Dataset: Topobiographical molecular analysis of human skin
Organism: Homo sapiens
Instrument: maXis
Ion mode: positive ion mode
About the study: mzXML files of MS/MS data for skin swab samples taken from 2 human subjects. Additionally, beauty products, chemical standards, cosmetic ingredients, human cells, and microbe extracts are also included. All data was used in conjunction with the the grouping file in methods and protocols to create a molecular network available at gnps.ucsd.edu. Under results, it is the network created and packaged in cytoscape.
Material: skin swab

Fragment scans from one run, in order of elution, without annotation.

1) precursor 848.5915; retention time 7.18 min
117.091  18.8 / 133.086  32.4 / 177.109  17.2 / 221.131  16.8 / 285.278  24.4
521.356  15.2 / 743.533  15.2 / 831.604  100.0 / 832.602  34.8 / 833.608  21.2

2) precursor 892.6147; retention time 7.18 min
133.086  58.2 / 203.182  38.8 / 311.132  35.8 / 369.169  37.3 / 477.343  37.3
567.034  43.3 / 875.627  100.0 / 876.617  55.2 / 889.452  35.8 / 890.431  43.3

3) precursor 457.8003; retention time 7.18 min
340.200  33.6 / 348.719  19.5 / 351.198  28.6 / 439.351  18.3 / 446.832  100.0
447.327  24.9 / 447.832  51.4 / 449.308  85.9 / 449.806  44.0 / 455.347  31.5

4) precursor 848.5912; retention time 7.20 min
117.091  14.6 / 133.084  21.6 / 177.111  12.7 / 195.110  15.2 / 285.275  19.4
309.189  13.6 / 831.597  100.0 / 832.605  21.6 / 833.608  14.9 / 846.545  13.0

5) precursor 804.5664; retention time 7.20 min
133.084  39.8 / 177.110  20.9 / 197.225  11.6 / 223.157  10.1 / 285.277  11.9
309.189  16.5 / 329.306  19.6 / 353.211  13.2 / 787.578  100.0 / 788.577  51.6

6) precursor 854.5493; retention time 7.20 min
115.073  39.7 / 177.089  100.0 / 315.182  33.6 / 377.189  83.6 / 493.303  31.0
515.275  28.4 / 577.292  27.6 / 703.435  28.4 / 850.636  44.0 / 851.638  29.3

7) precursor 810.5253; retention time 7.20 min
119.083  20.0 / 184.070  28.5 / 307.262  37.7 / 337.099  26.9 / 365.131  23.8
789.583  21.5 / 806.609  100.0 / 807.615  49.2 / 808.554  40.0 / 808.611  40.0

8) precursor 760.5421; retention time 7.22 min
133.085  27.3 / 177.106  9.6 / 221.131  8.9 / 285.273  12.0 / 329.302  13.6
441.267  10.2 / 547.320  10.4 / 743.548  100.0 / 744.551  62.7 / 745.557  11.8

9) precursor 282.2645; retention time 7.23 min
111.080  32.3 / 111.115  32.8 / 114.088  41.0 / 121.101  32.8 / 149.130  33.9
153.126  50.3 / 170.156  25.1 / 247.239  100.0 / 248.240  32.8 / 265.250  93.3

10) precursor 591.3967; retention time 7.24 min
411.360  100.0 / 412.363  29.6 / 413.365  7.8 / 429.369  11.4 / 430.371  4.7
589.405  4.0

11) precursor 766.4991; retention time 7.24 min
107.052  49.1 / 211.065  47.5 / 219.177  45.7 / 411.368  59.3 / 421.228  45.7
441.310  47.5 / 449.301  45.7 / 762.586  100.0 / 763.585  61.0 / 764.586  66.1

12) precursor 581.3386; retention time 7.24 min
127.075  90.0 / 150.100  83.3 / 171.123  86.7 / 221.162  86.7 / 265.145  83.3
267.161  83.3 / 380.020  83.3 / 483.366  100.0 / 546.464  80.0 / 563.366  93.3

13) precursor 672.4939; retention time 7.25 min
133.085  17.6 / 177.110  9.8 / 241.251  7.3 / 285.278  16.6 / 309.191  14.9
329.306  10.6 / 459.276  15.8 / 655.498  100.0 / 656.497  48.9 / 657.500  14.3

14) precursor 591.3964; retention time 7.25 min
149.131  4.4 / 157.096  5.0 / 163.155  3.6 / 177.164  4.5 / 197.135  8.8
211.146  5.4 / 283.234  4.6 / 411.359  100.0 / 412.364  29.5 / 429.373  19.8

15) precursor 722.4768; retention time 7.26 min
105.029  29.0 / 137.093  35.0 / 365.131  43.0 / 377.296  30.0 / 381.104  42.0
405.209  32.0 / 718.556  100.0 / 719.560  67.0 / 720.292  34.0 / 720.561  39.0

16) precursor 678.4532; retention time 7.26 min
337.102  60.9 / 338.106  15.8 / 339.113  4.3 / 365.134  100.0 / 366.137  25.1
367.148  3.2 / 593.779  3.2 / 658.491  3.4 / 674.520  9.7 / 675.535  8.4

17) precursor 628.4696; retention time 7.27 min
133.083  13.8 / 175.096  9.7 / 177.116  19.2 / 285.280  20.8 / 329.303  22.1
353.219  11.7 / 415.251  22.1 / 611.472  100.0 / 612.471  50.3 / 613.471  9.3

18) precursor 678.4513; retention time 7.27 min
337.103  61.5 / 338.104  12.4 / 365.134  100.0 / 366.137  16.5 / 367.137  5.5
657.496  7.0 / 674.530  8.8 / 675.429  7.0 / 675.526  12.8 / 676.528  6.5

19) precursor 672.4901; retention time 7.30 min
131.080  33.8 / 163.070  45.4 / 172.120  32.5 / 199.145  33.8 / 243.140  32.5
285.280  53.2 / 329.304  51.9 / 435.321  42.8 / 655.495  100.0 / 656.501  66.2

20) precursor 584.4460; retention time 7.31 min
133.084  12.9 / 177.111  10.7 / 265.163  6.1 / 285.278  8.7 / 329.303  8.7
371.226  11.5 / 567.443  100.0 / 568.448  31.8 / 569.450  7.2 / 581.364  8.4

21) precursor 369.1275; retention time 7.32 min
105.032  100.0 / 106.036  37.4 / 177.088  60.8 / 185.014  21.5 / 239.055  21.9
257.065  23.0 / 269.066  21.1 / 275.076  18.9 / 361.095  17.0 / 367.288  18.1

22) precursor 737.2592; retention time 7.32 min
105.032  64.3 / 156.087  41.1 / 163.072  41.1 / 177.091  100.0 / 215.166  44.7
241.169  42.9 / 251.160  58.9 / 377.288  42.9 / 734.465  44.7 / 735.477  62.5

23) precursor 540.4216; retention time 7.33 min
133.084  12.3 / 177.110  11.2 / 221.136  5.8 / 285.276  10.5 / 327.199  18.3
328.204  6.0 / 329.303  11.1 / 523.419  100.0 / 524.422  29.3 / 525.426  6.3

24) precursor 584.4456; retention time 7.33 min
133.083  18.0 / 221.133  13.7 / 309.190  10.4 / 329.304  28.3 / 371.226  10.6
523.424  11.0 / 567.443  100.0 / 568.445  55.8 / 581.365  71.4 / 582.368  55.0

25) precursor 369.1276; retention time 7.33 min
105.032  100.0 / 123.042  64.2 / 159.037  28.4 / 177.089  78.0 / 226.083  24.8
251.062  24.8 / 257.068  30.3 / 275.074  36.7 / 361.099  25.7 / 366.135  47.7

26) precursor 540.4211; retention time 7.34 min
133.084  14.0 / 177.111  12.7 / 221.136  6.1 / 265.162  3.9 / 285.277  13.2
327.199  16.8 / 329.303  10.1 / 523.419  100.0 / 524.423  27.6 / 525.424  6.2

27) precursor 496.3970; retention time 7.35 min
133.084  12.8 / 177.109  11.3 / 221.136  5.2 / 283.172  21.7 / 285.276  12.3
329.301  7.6 / 479.393  100.0 / 480.395  30.4 / 481.398  6.1

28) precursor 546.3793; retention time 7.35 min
107.083  26.5 / 113.980  33.7 / 117.958  27.7 / 199.131  27.7 / 226.945  28.9
239.243  26.5 / 275.142  26.5 / 337.102  100.0 / 368.196  27.7 / 527.991  27.7

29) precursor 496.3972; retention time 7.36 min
133.083  14.6 / 177.110  14.8 / 197.225  3.6 / 221.135  4.8 / 283.172  29.3
285.277  9.6 / 329.301  7.0 / 479.392  100.0 / 480.396  30.3 / 481.400  6.5

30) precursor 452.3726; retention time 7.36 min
133.084  13.9 / 177.111  13.8 / 221.135  3.5 / 239.147  26.3 / 241.248  3.9
285.278  8.4 / 286.283  4.4 / 435.366  100.0 / 436.369  18.3 / 437.373  6.4

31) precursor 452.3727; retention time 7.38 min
133.084  17.9 / 177.110  9.7 / 197.223  4.4 / 239.146  37.0 / 241.250  4.4
285.275  13.6 / 329.302  4.6 / 435.366  100.0 / 436.367  24.6 / 437.371  6.3

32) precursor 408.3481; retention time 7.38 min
133.083  18.1 / 177.111  10.7 / 195.120  45.9 / 197.226  5.2 / 251.045  15.0
252.047  5.1 / 285.277  7.6 / 391.340  100.0 / 392.344  28.6 / 393.342  8.2

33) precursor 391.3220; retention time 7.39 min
125.133  16.1 / 127.148  12.5 / 133.084  36.5 / 168.057  10.5 / 177.110  32.2
195.120  68.8 / 197.222  11.5 / 251.045  100.0 / 252.052  20.1 / 375.193  11.2

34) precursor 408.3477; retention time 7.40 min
111.118  4.5 / 133.083  12.3 / 177.111  6.1 / 195.121  37.4 / 251.044  65.2
252.048  10.1 / 285.277  6.7 / 391.339  100.0 / 392.343  31.0 / 393.344  9.9

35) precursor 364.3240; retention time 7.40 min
97.098  4.2 / 133.085  29.5 / 134.087  5.5 / 151.095  100.0 / 152.098  8.1
241.250  4.5 / 243.092  4.2 / 285.273  8.6 / 347.312  57.0 / 348.316  19.7

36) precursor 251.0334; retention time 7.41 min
123.045  43.6 / 152.058  83.6 / 153.066  63.6 / 168.060  41.8 / 169.058  65.4
187.056  43.6 / 207.013  58.2 / 215.027  100.0 / 233.035  83.6 / 245.950  43.6

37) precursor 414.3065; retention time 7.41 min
105.031  9.1 / 121.096  9.4 / 138.096  8.4 / 194.947  8.4 / 273.025  100.0
273.226  8.7 / 274.029  22.5 / 349.126  8.4 / 379.354  8.4 / 395.784  8.7

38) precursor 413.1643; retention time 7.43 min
121.096  6.1 / 139.036  6.1 / 145.062  5.6 / 177.086  6.1 / 211.149  6.1
273.026  100.0 / 274.029  19.5 / 364.182  5.6 / 372.308  5.3 / 396.326  5.6

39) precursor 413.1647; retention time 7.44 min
177.088  13.7 / 247.246  7.5 / 251.044  11.3 / 252.052  9.9 / 253.057  8.8
256.150  7.2 / 273.026  100.0 / 274.032  13.1 / 397.328  8.6 / 411.315  9.1

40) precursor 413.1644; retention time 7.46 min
135.987  4.7 / 149.060  5.5 / 157.095  7.3 / 177.089  13.1 / 227.117  5.3
228.126  5.3 / 273.027  100.0 / 274.031  22.2 / 275.031  6.5 / 291.034  9.8

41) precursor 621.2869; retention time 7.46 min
105.034  74.0 / 106.035  81.8 / 200.150  35.1 / 233.076  100.0 / 309.272  40.3
377.195  53.2 / 417.185  63.6 / 417.455  35.1 / 595.291  36.3 / 606.907  33.8

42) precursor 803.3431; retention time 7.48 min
251.046  14.6 / 252.049  10.1 / 253.049  3.7 / 273.027  8.1 / 391.201  5.8
392.206  7.6 / 413.183  100.0 / 414.185  23.3 / 415.191  5.1

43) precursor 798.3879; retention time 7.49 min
251.045  100.0 / 252.047  7.5 / 391.200  41.8 / 392.204  15.5 / 413.182  22.9

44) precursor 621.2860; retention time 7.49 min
105.031  100.0 / 123.040  43.4 / 159.118  46.4 / 177.089  60.6 / 233.076  77.8
359.116  39.4 / 379.194  37.4 / 399.176  32.3 / 417.180  38.4 / 617.432  34.3

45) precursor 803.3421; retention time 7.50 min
251.044  19.4 / 252.049  7.8 / 253.049  3.5 / 273.024  5.7 / 283.260  3.2
292.834  3.2 / 391.205  6.7 / 413.182  100.0 / 414.186  31.5 / 415.190  5.1

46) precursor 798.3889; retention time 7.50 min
251.045  100.0 / 252.048  18.0 / 253.049  4.5 / 283.264  3.9 / 391.200  67.9
392.204  10.2 / 408.226  4.5 / 413.184  26.0

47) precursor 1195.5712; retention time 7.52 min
177.089  90.0 / 201.111  65.4 / 273.027  47.9 / 273.170  36.7 / 377.191  81.7
401.217  35.0 / 413.184  100.0 / 803.380  75.8 / 804.393  42.5 / 1001.525  41.3

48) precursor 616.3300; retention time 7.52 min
105.032  26.4 / 111.045  23.2 / 137.093  11.8 / 177.089  47.6 / 377.194  100.0
378.195  26.2 / 405.232  14.4 / 478.295  12.3 / 599.334  13.9 / 613.406  11.6

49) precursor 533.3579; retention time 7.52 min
141.112  41.3 / 309.276  100.0 / 310.277  14.3 / 430.790  10.7 / 452.391  13.0
457.346  11.2 / 524.870  20.7 / 525.373  15.8 / 527.347  12.8 / 531.370  15.8

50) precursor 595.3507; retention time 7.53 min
151.115  55.1 / 155.113  49.0 / 177.086  85.7 / 201.109  49.0 / 229.121  49.0
337.347  49.0 / 353.161  53.1 / 377.193  100.0 / 441.206  49.0 / 593.364  49.0

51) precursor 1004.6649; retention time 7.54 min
125.060  6.8 / 133.086  6.3 / 248.244  7.1 / 253.158  6.8 / 309.275  100.0
310.276  20.3 / 522.246  7.1 / 609.433  6.6 / 622.320  8.8 / 730.892  6.6

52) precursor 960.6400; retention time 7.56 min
109.098  4.7 / 133.105  4.9 / 309.276  100.0 / 310.280  17.5 / 311.292  5.8
353.299  6.6 / 563.381  5.1 / 712.343  4.7 / 943.650  4.7 / 957.613  10.4

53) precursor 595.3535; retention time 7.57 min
137.133  68.6 / 195.175  68.6 / 261.125  71.5 / 275.165  82.9 / 337.292  71.5
371.232  100.0 / 377.198  74.3 / 575.392  77.2 / 576.361  71.5 / 593.390  88.6

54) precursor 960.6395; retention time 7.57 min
133.082  12.0 / 148.117  11.1 / 213.127  11.6 / 309.276  100.0 / 310.279  42.7
449.264  12.0 / 885.111  12.4 / 944.657  11.6 / 958.569  11.1 / 958.609  12.0

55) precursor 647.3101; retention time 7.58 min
147.100  12.3 / 239.087  12.3 / 261.106  14.5 / 265.099  15.5 / 271.153  12.3
337.101  100.0 / 527.390  19.1 / 528.387  21.4 / 645.396  12.7 / 645.457  14.1

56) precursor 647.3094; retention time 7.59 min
142.937  14.2 / 149.091  12.5 / 172.061  11.6 / 283.112  12.1 / 337.102  100.0
338.115  13.8 / 365.132  15.9 / 527.390  27.6 / 627.436  12.9 / 643.410  12.9

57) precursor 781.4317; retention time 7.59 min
117.072  60.0 / 251.046  100.0 / 300.280  62.5 / 337.132  67.5 / 353.247  67.5
365.129  97.5 / 391.229  65.0 / 695.392  77.5 / 696.387  62.5 / 767.953  65.0

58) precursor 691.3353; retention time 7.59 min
105.033  41.2 / 123.042  35.3 / 125.098  41.2 / 227.127  47.1 / 297.170  35.3
351.105  35.3 / 395.317  51.5 / 571.417  100.0 / 572.429  98.5 / 591.427  47.1

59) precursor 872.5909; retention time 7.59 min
206.098  7.3 / 233.138  7.3 / 282.272  7.0 / 309.277  100.0 / 310.279  29.8
481.269  7.5 / 855.595  19.6 / 856.597  8.1 / 869.479  7.5 / 869.544  7.5

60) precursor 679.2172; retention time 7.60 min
204.150  3.9 / 327.240  4.1 / 337.101  62.5 / 338.105  18.0 / 365.134  100.0
366.137  20.7 / 367.138  7.1 / 419.252  3.8 / 661.428  4.2 / 677.461  5.9

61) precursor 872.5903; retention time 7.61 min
95.085  4.1 / 107.085  6.3 / 214.167  4.3 / 309.277  100.0 / 310.279  25.7
310.314  5.9 / 311.284  5.3 / 855.598  13.8 / 856.614  12.4 / 870.533  4.1

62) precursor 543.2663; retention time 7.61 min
147.035  42.4 / 191.176  61.0 / 289.163  62.7 / 351.202  42.4 / 378.270  40.7
385.117  69.5 / 386.132  40.7 / 485.350  40.7 / 527.363  100.0 / 528.378  89.8

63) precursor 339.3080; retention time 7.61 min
95.083  7.4 / 97.099  7.1 / 115.071  6.6 / 151.146  7.4 / 153.125  7.1
219.207  8.7 / 251.238  12.1 / 303.299  10.9 / 321.316  8.8 / 337.102  100.0

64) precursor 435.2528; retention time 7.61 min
101.062  11.2 / 105.031  19.8 / 109.003  10.9 / 111.040  12.0 / 177.088  100.0
178.092  32.6 / 239.149  8.9 / 313.234  11.6 / 396.243  9.7 / 433.342  12.8

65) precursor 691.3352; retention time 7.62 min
142.937  24.4 / 195.061  16.5 / 199.136  15.9 / 337.094  23.9 / 378.194  18.8
571.417  100.0 / 572.419  51.7 / 591.450  20.5 / 688.462  21.6 / 689.427  27.3

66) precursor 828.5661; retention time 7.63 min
177.109  5.6 / 309.276  100.0 / 310.280  19.9 / 311.282  8.6 / 353.296  6.7
441.354  4.7 / 503.351  5.0 / 811.580  13.6 / 812.580  5.6 / 813.582  4.7

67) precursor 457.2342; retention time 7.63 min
107.083  92.7 / 135.078  100.0 / 141.112  92.7 / 145.117  82.9 / 177.091  92.7
270.221  95.1 / 319.122  95.1 / 439.342  78.1 / 455.185  87.8 / 455.309  80.5

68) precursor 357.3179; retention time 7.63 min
105.031  18.3 / 121.101  8.3 / 139.109  11.3 / 149.129  10.0 / 163.073  100.0
163.147  12.0 / 191.178  9.8 / 195.171  11.6 / 303.302  13.1 / 321.313  43.3

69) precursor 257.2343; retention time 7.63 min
107.082  100.0 / 117.092  78.1 / 131.100  92.7 / 149.128  70.7 / 153.126  70.7
163.073  78.1 / 173.153  70.7 / 201.179  78.1 / 215.198  82.9 / 237.220  78.1

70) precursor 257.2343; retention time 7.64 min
103.074  100.0 / 117.088  43.8 / 125.095  35.2 / 135.115  49.4 / 149.129  26.6
163.073  25.3 / 173.152  48.5 / 187.166  23.6 / 201.183  27.5 / 219.207  24.0

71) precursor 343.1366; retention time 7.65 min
105.032  59.0 / 106.035  10.8 / 163.074  100.0 / 164.076  11.1 / 165.072  6.4
210.067  7.5 / 267.167  6.1 / 270.280  6.4 / 301.222  6.1 / 326.280  6.1

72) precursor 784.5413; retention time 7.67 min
141.133  6.6 / 238.222  6.3 / 309.375  36.3 / 310.380  21.7 / 365.244  7.8
495.448  6.8 / 527.482  6.8 / 656.524  7.8 / 781.716  100.0 / 782.717  60.6

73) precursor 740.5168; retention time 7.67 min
109.133  6.4 / 133.126  6.9 / 177.168  5.0 / 309.375  100.0 / 310.378  22.9
311.388  8.8 / 337.209  24.2 / 338.208  5.0 / 723.753  15.8 / 724.755  5.9

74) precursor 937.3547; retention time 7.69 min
111.114  73.3 / 150.190  76.7 / 167.193  73.3 / 469.496  76.7 / 486.000  86.7
550.630  76.7 / 805.588  76.7 / 811.951  76.7 / 903.223  76.7 / 924.161  100.0

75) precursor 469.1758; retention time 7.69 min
105.098  57.0 / 123.120  19.7 / 177.200  100.0 / 257.233  23.3 / 275.254  27.5
361.321  27.5 / 379.344  46.7 / 380.342  16.6 / 457.466  33.2 / 466.704  18.1

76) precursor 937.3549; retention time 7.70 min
177.200  84.6 / 207.249  76.9 / 223.280  88.5 / 259.317  73.1 / 523.582  80.8
535.705  100.0 / 592.759  80.8 / 933.940  80.8 / 935.240  84.6 / 935.295  96.2

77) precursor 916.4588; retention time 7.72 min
105.066  43.7 / 111.075  18.8 / 177.145  100.0 / 322.030  21.3 / 377.312  53.3
378.311  21.3 / 545.400  20.8 / 577.478  19.1 / 678.191  40.2 / 790.238  44.5

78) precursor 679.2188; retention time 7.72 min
241.217  3.4 / 321.274  3.0 / 337.210  27.2 / 338.210  10.4 / 365.249  100.0
366.254  20.5 / 367.256  8.8 / 643.634  3.0 / 643.692  3.3 / 677.632  9.2

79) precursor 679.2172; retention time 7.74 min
97.063  4.2 / 121.057  4.1 / 284.296  5.1 / 285.299  5.3 / 337.102  57.8
338.107  23.3 / 365.133  100.0 / 366.138  17.1 / 507.405  4.4 / 677.449  9.8

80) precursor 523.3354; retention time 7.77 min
245.137  25.3 / 265.124  18.5 / 283.173  28.8 / 309.273  100.0 / 310.281  17.8
315.284  17.8 / 337.101  21.2 / 432.223  17.8 / 521.211  68.5 / 521.339  63.0

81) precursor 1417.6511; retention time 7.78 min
201.112  61.9 / 273.163  58.1 / 377.188  100.0 / 378.193  45.7 / 401.215  61.0
695.357  43.8 / 999.504  47.6 / 1412.779  63.8 / 1413.754  51.5 / 1415.751  57.1

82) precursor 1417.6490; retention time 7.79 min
177.087  71.7 / 201.111  93.3 / 287.210  46.7 / 401.214  100.0 / 575.941  48.3
578.296  48.3 / 841.441  60.0 / 1413.754  95.0 / 1414.762  58.3 / 1415.762  86.7

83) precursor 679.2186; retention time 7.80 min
293.143  4.0 / 337.103  64.1 / 338.106  11.1 / 365.133  100.0 / 365.200  4.4
366.137  21.6 / 367.138  4.9 / 471.337  4.6 / 520.253  4.3 / 676.461  6.0

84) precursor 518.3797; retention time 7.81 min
177.090  29.1 / 227.126  92.5 / 243.120  26.2 / 245.135  100.0 / 246.138  16.1
313.270  100.0 / 481.349  35.8 / 482.351  18.7 / 483.363  72.5 / 515.357  18.2

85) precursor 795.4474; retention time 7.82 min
111.050  57.5 / 119.083  59.6 / 249.219  59.6 / 271.206  57.5 / 365.136  61.7
455.225  57.5 / 563.357  59.6 / 757.528  68.1 / 792.524  83.0 / 793.570  100.0

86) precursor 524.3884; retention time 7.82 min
114.130  20.6 / 119.087  17.0 / 227.118  18.4 / 283.169  27.7 / 285.277  26.2
368.982  17.0 / 507.428  21.3 / 521.211  20.6 / 521.343  100.0 / 522.340  73.7

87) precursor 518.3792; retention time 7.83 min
227.127  78.4 / 243.121  9.1 / 245.136  55.7 / 246.142  9.1 / 313.272  39.6
314.275  10.5 / 481.350  22.1 / 482.352  15.5 / 483.365  100.0 / 484.370  36.5

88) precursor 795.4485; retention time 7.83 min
101.059  50.9 / 129.058  68.4 / 177.088  68.4 / 215.119  52.6 / 365.130  70.2
455.224  61.4 / 523.286  75.5 / 618.610  50.9 / 723.441  54.4 / 793.525  100.0

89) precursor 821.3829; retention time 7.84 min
105.034  83.9 / 111.042  89.7 / 177.087  47.1 / 217.195  42.5 / 223.091  43.7
345.130  42.5 / 578.295  43.7 / 599.283  97.7 / 601.279  56.3 / 617.291  100.0

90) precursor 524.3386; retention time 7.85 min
227.125  65.1 / 228.131  62.8 / 283.180  95.3 / 339.288  93.0 / 444.415  65.1
479.384  81.4 / 521.208  58.1 / 521.349  100.0 / 522.224  72.1 / 522.359  79.1

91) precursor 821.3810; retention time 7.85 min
177.090  35.8 / 178.090  30.6 / 365.139  25.5 / 378.193  25.5 / 417.191  26.3
599.279  100.0 / 600.289  34.3 / 617.294  75.9 / 618.300  34.3 / 819.511  24.8

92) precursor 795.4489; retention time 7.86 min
215.125  43.5 / 328.312  37.0 / 337.099  38.0 / 577.302  35.9 / 578.302  30.4
582.837  30.4 / 583.375  31.5 / 792.540  34.8 / 793.450  39.1 / 793.562  100.0

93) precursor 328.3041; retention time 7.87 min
97.065  35.9 / 105.031  25.2 / 149.057  55.0 / 191.176  24.4 / 233.220  20.6
285.274  57.2 / 293.273  41.2 / 295.189  24.4 / 310.308  100.0 / 311.306  29.8

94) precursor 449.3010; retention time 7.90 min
105.072  63.4 / 146.108  73.2 / 173.145  58.5 / 226.149  61.0 / 238.223  65.9
258.165  58.5 / 287.220  58.5 / 367.334  68.3 / 387.263  100.0 / 434.348  61.0

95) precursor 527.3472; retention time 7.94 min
151.111  28.6 / 187.144  24.3 / 201.163  25.5 / 227.124  34.1 / 329.246  25.9
449.338  59.2 / 450.344  33.7 / 467.349  100.0 / 468.349  59.2 / 509.377  37.6

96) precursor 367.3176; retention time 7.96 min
117.070  4.0 / 133.100  8.1 / 145.100  9.7 / 147.119  4.4 / 157.100  4.1
159.114  5.1 / 213.155  4.2 / 243.101  3.9 / 255.207  5.5 / 365.133  100.0

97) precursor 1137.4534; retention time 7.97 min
105.035  85.1 / 125.091  88.8 / 177.086  100.0 / 197.096  96.3 / 275.271  81.4
313.160  96.3 / 429.966  81.4 / 635.468  85.1 / 691.501  81.4 / 1135.713  100.0

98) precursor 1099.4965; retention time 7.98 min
105.031  14.4 / 177.089  100.0 / 178.093  13.8 / 201.109  11.7 / 377.193  57.1
378.195  15.5 / 577.298  37.5 / 578.302  12.5 / 777.403  22.8 / 778.405  15.2

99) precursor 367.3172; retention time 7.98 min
105.069  3.7 / 133.102  3.1 / 255.208  3.6 / 365.133  100.0

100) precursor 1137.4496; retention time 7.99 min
147.076  70.6 / 188.151  67.7 / 193.117  67.7 / 207.098  76.5 / 309.186  70.6
320.232  67.7 / 365.148  73.5 / 377.196  100.0 / 657.359  67.7 / 725.548  67.7
